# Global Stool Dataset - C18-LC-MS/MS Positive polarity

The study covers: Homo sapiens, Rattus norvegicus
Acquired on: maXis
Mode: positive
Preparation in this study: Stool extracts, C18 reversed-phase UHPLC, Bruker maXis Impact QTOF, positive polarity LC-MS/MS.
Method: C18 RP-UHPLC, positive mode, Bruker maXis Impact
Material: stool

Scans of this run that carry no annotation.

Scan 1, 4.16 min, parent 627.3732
110.070 31, 126.052 28, 136.074 39, 155.073 26, 171.113 30, 172.119 23, 183.112 26, 183.151 31, 185.094 22, 227.099 23, 229.154 38, 245.114 100, 246.120 38, 247.129 31, 270.177 38, 338.098 28, 552.206 28, 625.266 29

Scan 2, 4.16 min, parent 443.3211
116.072 37, 117.076 32, 132.081 29, 136.076 28, 140.068 28, 177.082 28, 185.164 100, 187.142 49, 199.177 48, 203.118 50, 213.159 58, 215.137 37, 222.085 28, 227.172 55, 229.128 28, 231.113 96, 326.172 32, 424.186 28

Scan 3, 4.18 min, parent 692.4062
99.043 17, 120.085 26, 125.061 17, 133.085 100, 137.057 19, 155.070 38, 173.082 24, 177.111 36, 195.119 17, 199.096 30, 201.125 20, 221.138 21, 231.124 22, 235.113 19, 243.131 17, 287.145 22, 675.383 31, 692.403 28

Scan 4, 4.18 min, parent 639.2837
102.057 15, 159.092 23, 161.067 13, 182.084 16, 185.127 21, 199.181 13, 231.094 16, 236.110 14, 283.126 14, 311.138 15, 312.059 15, 326.167 16, 329.153 13, 362.125 14, 417.170 41, 430.030 16, 500.226 14, 639.285 100

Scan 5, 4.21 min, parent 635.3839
120.083 45, 129.105 47, 133.086 39, 136.079 44, 155.071 50, 164.068 45, 177.110 31, 182.079 100, 205.108 45, 215.135 33, 223.136 28, 224.099 39, 267.117 32, 279.135 32, 309.176 37, 315.136 59, 358.146 29, 417.175 36

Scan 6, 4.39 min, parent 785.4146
127.039 7, 136.075 5, 229.158 4, 235.108 5, 245.141 3, 263.138 4, 286.133 5, 329.185 4, 341.221 3, 345.203 3, 354.191 4, 427.098 4, 434.142 3, 441.219 4, 456.185 3, 513.265 3, 783.355 4, 785.417 100

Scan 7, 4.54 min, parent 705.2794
116.073 35, 143.114 25, 151.037 25, 152.074 25, 159.068 26, 173.078 45, 180.095 25, 182.076 33, 188.073 26, 207.111 25, 229.157 32, 377.164 27, 400.192 32, 443.161 54, 461.177 95, 462.178 29, 514.225 27, 578.221 100

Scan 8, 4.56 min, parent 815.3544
136.072 10, 138.063 8, 141.062 9, 155.072 17, 171.112 9, 180.099 15, 203.124 8, 215.137 12, 244.129 11, 327.049 10, 340.193 13, 417.156 8, 465.166 8, 481.193 11, 487.255 13, 797.342 20, 813.396 9, 815.353 100

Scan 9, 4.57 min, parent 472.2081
110.071 11, 120.082 5, 133.064 5, 177.105 4, 178.097 45, 179.100 5, 180.101 5, 184.109 5, 196.108 100, 197.110 10, 229.155 6, 472.209 23

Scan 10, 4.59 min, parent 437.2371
120.080 72, 129.101 64, 155.072 72, 162.086 47, 165.054 53, 177.104 42, 180.103 100, 181.099 47, 184.073 42, 204.096 48, 205.021 52, 234.160 46, 239.119 45, 246.118 43, 268.143 49, 274.106 42, 313.155 76, 417.242 42

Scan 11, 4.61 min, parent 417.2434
110.058 18, 133.062 18, 151.078 18, 164.072 20, 168.047 20, 170.057 32, 171.057 20, 180.101 100, 183.152 20, 187.082 18, 193.092 18, 220.094 20, 229.124 18, 247.099 18, 256.120 20, 260.079 22, 273.133 18, 289.139 17

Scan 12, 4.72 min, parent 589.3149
129.103 22, 133.086 44, 166.088 24, 173.085 26, 180.103 50, 201.123 30, 202.078 22, 215.135 27, 283.134 24, 313.142 26, 317.136 22, 345.146 22, 358.196 22, 437.241 39, 451.194 24, 586.808 47, 587.310 33, 589.316 100

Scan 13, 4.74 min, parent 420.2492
108.081 16, 150.090 31, 166.089 26, 168.103 47, 180.102 100, 182.117 22, 193.095 16, 194.104 57, 195.114 17, 220.026 17, 220.137 23, 249.160 39, 251.168 16, 277.151 20, 293.152 23, 295.165 41, 296.157 15, 377.107 17

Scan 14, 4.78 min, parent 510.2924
116.072 35, 120.081 99, 126.093 30, 129.101 53, 136.071 22, 155.074 32, 159.093 25, 165.054 22, 168.100 31, 171.114 22, 172.036 23, 180.048 23, 180.101 74, 201.122 48, 207.117 23, 229.154 100, 387.206 22, 508.190 22

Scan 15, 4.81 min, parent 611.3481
133.085 8, 155.070 5, 166.087 7, 180.101 13, 303.170 7, 343.167 20, 344.171 26, 345.182 94, 346.184 22, 468.253 6, 470.267 90, 471.269 34, 472.277 5, 486.262 81, 487.265 23, 488.269 7, 609.327 9, 611.346 100

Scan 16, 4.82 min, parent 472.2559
156.075 6, 168.075 7, 180.105 5, 182.093 5, 207.091 4, 301.166 7, 302.164 5, 303.177 4, 345.182 8, 347.172 100, 348.173 18, 472.256 12

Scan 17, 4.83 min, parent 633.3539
120.086 17, 133.085 13, 136.079 14, 155.069 18, 180.101 21, 199.098 19, 217.097 15, 239.152 12, 319.173 12, 331.177 14, 343.166 100, 344.174 72, 349.182 13, 393.210 13, 466.239 12, 467.245 29, 630.331 20, 630.834 50

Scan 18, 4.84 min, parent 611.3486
124.077 7, 133.088 6, 142.088 13, 166.086 11, 180.102 11, 267.118 4, 343.163 8, 344.174 11, 345.182 97, 346.183 24, 470.266 100, 471.270 33, 472.268 7, 484.243 8, 486.262 67, 487.267 18, 609.332 8, 611.346 79

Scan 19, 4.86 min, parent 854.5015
133.063 9, 155.073 14, 171.113 33, 225.160 13, 227.104 22, 229.151 9, 246.145 13, 270.182 57, 271.182 17, 340.187 29, 375.188 10, 383.266 10, 454.232 8, 472.242 100, 473.246 30, 585.326 16, 722.446 11, 854.492 21

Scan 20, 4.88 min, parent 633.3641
111.044 11, 129.104 13, 133.086 29, 155.069 19, 173.128 9, 177.110 12, 180.102 21, 195.121 9, 201.125 11, 217.103 9, 225.115 12, 343.165 100, 344.172 18, 345.174 9, 371.229 9, 478.159 12, 510.226 13, 630.348 10

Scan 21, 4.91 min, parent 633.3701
120.082 8, 123.043 7, 133.099 9, 155.071 11, 168.103 7, 177.111 13, 180.101 20, 213.157 13, 267.151 6, 287.154 6, 343.167 85, 344.173 100, 466.239 8, 467.245 6, 469.257 29, 470.266 7, 512.240 13, 631.332 6

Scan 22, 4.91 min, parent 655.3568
95.051 20, 120.083 22, 124.048 22, 133.085 40, 155.071 26, 171.120 19, 177.118 28, 180.102 74, 207.113 21, 229.157 20, 243.123 19, 393.216 31, 437.237 26, 525.291 30, 652.331 23, 652.845 26, 653.353 25, 655.354 100

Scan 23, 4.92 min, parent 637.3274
343.167 31, 344.176 100, 345.178 19, 469.260 16, 470.264 6, 512.242 11, 637.328 33

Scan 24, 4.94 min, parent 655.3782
99.042 31, 111.047 30, 133.085 100, 137.058 26, 155.067 38, 156.083 26, 177.109 36, 180.104 37, 200.102 26, 227.105 29, 227.174 30, 243.122 27, 287.147 35, 291.127 34, 437.226 27, 456.257 31, 652.342 35, 653.346 31

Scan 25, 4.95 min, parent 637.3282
343.168 35, 344.175 100, 345.178 25, 469.260 19, 470.264 6, 512.243 13, 513.245 5, 637.327 29

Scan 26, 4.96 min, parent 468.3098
110.072 79, 120.078 9, 137.062 11, 138.091 9, 156.077 100, 157.080 12, 173.099 9, 180.104 20, 191.112 8, 251.050 8, 278.143 8, 336.174 9, 343.162 16, 343.174 8, 344.173 37, 345.180 28, 466.294 11, 468.310 29

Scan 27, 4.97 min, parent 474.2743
136.087 20, 170.093 8, 180.102 6, 182.093 100, 183.096 11, 474.273 18

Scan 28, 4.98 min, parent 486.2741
180.103 4, 182.090 7, 196.109 10, 343.179 8, 345.145 4, 359.196 5, 361.188 100, 362.192 27, 363.197 4, 378.163 4, 486.272 30

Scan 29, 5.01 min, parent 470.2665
110.073 8, 126.091 6, 152.071 6, 156.077 17, 166.087 24, 180.102 13, 182.093 9, 285.161 7, 303.168 5, 344.175 9, 345.183 100, 346.186 25, 347.186 4, 468.311 5, 470.267 46

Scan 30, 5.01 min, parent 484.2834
110.071 5, 126.093 7, 138.090 4, 156.078 9, 180.101 6, 345.147 10, 349.139 5, 358.191 4, 359.199 100, 360.200 24, 361.190 19, 484.288 27

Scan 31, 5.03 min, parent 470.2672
110.072 17, 120.083 7, 126.093 6, 152.069 10, 156.076 27, 166.087 21, 180.101 13, 182.093 5, 271.138 6, 272.148 10, 285.159 10, 327.173 6, 344.176 29, 345.181 100, 346.130 9, 346.184 29, 468.305 11, 470.268 43

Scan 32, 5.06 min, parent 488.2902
110.072 5, 178.097 25, 179.099 4, 180.102 5, 184.109 7, 196.109 100, 197.111 11, 488.289 18

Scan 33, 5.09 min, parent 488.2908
110.073 7, 168.103 8, 178.097 27, 179.101 8, 180.103 9, 184.109 7, 196.109 100, 197.112 14, 361.190 5, 486.264 4, 488.290 19

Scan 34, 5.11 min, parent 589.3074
271.145 22, 272.149 4, 281.131 6, 282.138 6, 297.162 39, 298.168 13, 406.216 25, 407.217 7, 420.233 20, 421.240 100, 422.242 25, 423.247 6, 589.308 23

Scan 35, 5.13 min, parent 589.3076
180.101 6, 271.146 32, 272.149 6, 281.131 9, 282.140 9, 297.162 38, 298.167 17, 299.174 6, 405.207 6, 406.216 33, 407.220 10, 419.224 19, 420.230 21, 421.239 100, 422.241 28, 423.246 7, 587.286 6, 589.305 22

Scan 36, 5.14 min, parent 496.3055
104.109 13, 120.080 5, 123.044 5, 125.000 7, 133.084 7, 150.086 4, 166.062 11, 180.102 10, 184.074 100, 185.077 8, 266.156 10, 292.109 4, 375.189 6, 475.366 10, 476.365 6, 478.296 8

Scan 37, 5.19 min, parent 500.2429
120.083 12, 133.072 5, 137.056 6, 142.082 5, 154.082 6, 162.094 6, 166.086 8, 180.103 100, 181.104 23, 188.072 7, 208.110 6, 209.140 5, 210.124 17, 211.125 8, 237.127 5, 283.105 6, 303.130 5, 498.270 6

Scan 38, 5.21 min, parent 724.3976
180.103 7, 307.129 6, 309.146 5, 470.265 3, 472.211 3, 473.218 7, 474.228 35, 475.231 11, 599.314 78, 600.316 21, 601.318 8, 722.381 7, 724.396 100

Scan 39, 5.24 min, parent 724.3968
180.102 5, 303.176 4, 307.130 6, 470.271 5, 473.221 4, 474.227 35, 475.231 8, 599.312 78, 600.319 30, 601.311 8, 724.398 100

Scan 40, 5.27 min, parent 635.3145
343.132 32, 344.133 5, 510.229 100, 511.232 32, 512.234 7, 635.313 35

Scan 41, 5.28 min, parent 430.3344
107.087 22, 128.110 30, 133.065 22, 140.110 20, 159.097 27, 161.133 25, 169.066 22, 173.129 31, 204.141 21, 212.173 23, 223.148 21, 225.149 22, 271.211 20, 323.182 22, 403.189 25, 412.083 34, 412.333 37, 430.334 100

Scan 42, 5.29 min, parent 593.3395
166.087 12, 180.104 9, 343.168 40, 344.174 29, 345.184 88, 346.186 22, 466.237 5, 468.254 100, 469.256 33, 470.269 60, 471.272 15, 591.322 9, 593.339 78

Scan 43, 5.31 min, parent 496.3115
125.000 7, 180.103 4, 184.074 73, 185.078 4, 398.345 100, 399.349 26, 400.353 6

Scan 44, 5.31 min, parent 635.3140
180.103 27, 229.153 11, 245.116 13, 267.091 12, 275.172 9, 327.183 9, 328.131 10, 343.129 33, 344.134 10, 344.175 13, 345.138 10, 359.133 10, 509.228 13, 510.228 100, 510.297 14, 511.230 68, 512.225 10, 635.317 55

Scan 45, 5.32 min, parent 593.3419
343.170 54, 344.178 100, 345.181 25, 346.184 4, 468.256 24, 469.262 19, 470.268 8, 593.342 32

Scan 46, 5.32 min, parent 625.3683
180.104 7, 301.158 11, 329.153 6, 343.168 17, 344.176 36, 345.179 8, 466.239 7, 468.255 100, 469.259 30, 470.266 7, 593.341 69, 594.346 26, 595.344 5, 622.035 19, 623.040 6, 625.366 5

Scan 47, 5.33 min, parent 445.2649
104.054 11, 120.080 13, 136.075 12, 140.109 12, 150.055 14, 150.097 18, 161.136 10, 163.116 10, 169.110 11, 180.101 12, 202.086 10, 216.112 11, 217.122 12, 270.105 11, 302.197 10, 428.323 11, 430.337 100, 431.325 12

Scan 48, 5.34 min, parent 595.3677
126.093 8, 166.089 12, 180.105 7, 303.175 6, 343.172 35, 344.180 78, 345.189 80, 346.191 36, 468.257 9, 469.264 11, 470.278 100, 471.279 78, 472.279 11, 593.345 24, 595.365 77

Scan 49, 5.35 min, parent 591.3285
166.089 7, 343.172 30, 344.180 71, 345.188 72, 468.258 9, 469.265 10, 470.277 100

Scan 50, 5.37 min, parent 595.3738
126.094 9, 166.089 18, 180.105 9, 303.175 7, 343.172 5, 344.178 14, 345.190 81, 346.191 39, 347.192 5, 470.280 100, 470.991 5, 471.280 83, 472.280 15, 595.366 77

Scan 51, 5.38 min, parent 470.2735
124.079 9, 166.089 5, 168.067 6, 168.102 20, 179.095 7, 180.105 100, 181.106 9, 182.113 5, 206.088 5, 207.095 10, 208.096 8, 255.082 5, 286.139 8, 303.173 16, 343.131 6, 345.155 10, 347.168 21, 468.166 20

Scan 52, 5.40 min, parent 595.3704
126.094 8, 166.089 15, 180.105 7, 303.175 5, 344.178 9, 345.190 78, 346.191 34, 347.192 4, 470.279 100, 471.279 78, 472.280 11, 595.365 77

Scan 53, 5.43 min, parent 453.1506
178.079 9, 179.085 5, 180.083 22, 190.067 18, 191.073 7, 192.070 6, 201.043 4, 205.079 5, 206.086 11, 207.094 100, 208.097 17, 235.101 23, 432.345 10

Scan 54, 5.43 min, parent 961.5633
155.072 40, 303.167 31, 315.231 56, 316.241 25, 339.248 21, 357.245 33, 367.218 26, 369.213 30, 375.258 42, 376.259 26, 385.235 27, 387.224 34, 403.255 32, 427.259 32, 445.266 52, 481.287 100, 482.292 28, 595.362 22

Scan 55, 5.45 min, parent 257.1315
185.110 5, 195.092 5, 196.101 17, 197.107 11, 209.110 7, 210.117 6, 211.125 100, 212.132 43, 213.133 8, 257.131 51

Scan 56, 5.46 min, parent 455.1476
153.068 9, 162.057 7, 174.092 6, 178.078 6, 180.082 23, 190.066 15, 192.073 9, 199.074 7, 201.044 9, 203.044 5, 205.077 7, 206.083 12, 207.094 100, 208.096 21, 219.053 6, 235.101 28, 236.102 8, 380.110 6

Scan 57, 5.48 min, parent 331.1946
95.087 16, 105.073 18, 133.104 19, 137.064 21, 147.046 60, 155.087 24, 157.105 20, 161.105 16, 161.131 17, 211.076 100, 212.085 22, 215.106 17, 233.153 16, 243.089 18, 253.088 49, 271.100 26, 285.194 26, 331.193 23

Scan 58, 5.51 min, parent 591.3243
166.088 7, 180.103 9, 299.142 38, 300.146 12, 300.185 8, 343.166 9, 344.175 20, 345.184 67, 466.239 80, 467.241 26, 468.247 7, 470.271 100, 591.325 12

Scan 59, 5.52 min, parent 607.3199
124.075 10, 155.072 9, 166.086 10, 180.103 100, 181.106 17, 257.169 14, 301.154 13, 303.173 49, 304.175 10, 313.124 10, 314.126 10, 315.138 28, 316.136 19, 345.148 11, 347.165 8, 389.237 8, 421.238 8, 607.317 11

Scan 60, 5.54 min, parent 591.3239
155.071 6, 166.088 6, 180.103 11, 299.142 15, 299.183 5, 343.170 11, 344.175 26, 345.185 69, 466.236 15, 467.239 6, 468.252 6, 470.270 100, 591.321 5
